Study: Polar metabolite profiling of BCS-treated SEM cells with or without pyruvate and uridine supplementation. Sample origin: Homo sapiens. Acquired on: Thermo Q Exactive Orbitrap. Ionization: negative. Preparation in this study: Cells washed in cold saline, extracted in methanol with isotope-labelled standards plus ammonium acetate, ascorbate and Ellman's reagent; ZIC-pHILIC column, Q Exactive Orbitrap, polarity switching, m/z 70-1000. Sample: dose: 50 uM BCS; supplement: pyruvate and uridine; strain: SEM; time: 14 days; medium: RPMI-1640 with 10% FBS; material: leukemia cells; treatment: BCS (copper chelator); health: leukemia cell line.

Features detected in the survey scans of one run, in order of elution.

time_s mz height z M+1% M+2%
191 173.018 6.7e4 - - -
191 152.984 5.8e4 - - -
191 239.140 5.4e4 - - -
193 491.883 1.2e5 - - -
193 117.056 1.2e5 - - -
193 130.017 1.1e5 - - -
193 211.134 8.0e4 - - -
193 291.160 6.7e4 - - -
193 522.853 5.8e4 - - -
193 452.968 5.7e4 - - -
193 243.160 5.6e4 - - -
194 366.685 6.9e4 - - -
194 178.930 2.0e5 - - -
194 83.014 1.2e5 - - -
194 348.978 1.2e5 - - -
194 151.000 9.5e4 - - -
194 131.035 8.6e4 - - -
194 102.056 5.8e4 - - -
194 229.144 5.6e4 - - -
194 227.129 5.5e4 - - -
194 463.904 5.4e4 - - -
196 110.991 1.1e6 - - -
196 256.046 7.3e5 1 13 -
196 225.981 8.4e4 - - -
196 114.019 7.2e4 - - -
196 694.894 6.9e4 - - -
196 274.057 6.4e4 - - -
197 396.998 1.1e6 - - -
197 378.988 4.1e5 1 22 -
197 186.114 2.9e5 - - -
197 170.001 9.3e4 - - -
197 236.174 8.6e4 - - -
197 98.025 7.7e4 - - -
197 257.030 7.7e4 - - -
197 251.165 5.9e4 - - -
197 285.207 5.7e4 - - -
199 458.842 8.5e4 - - -
199 448.920 3.0e5 - - -
199 148.023 2.4e5 - - -
199 238.072 1.4e5 - - -
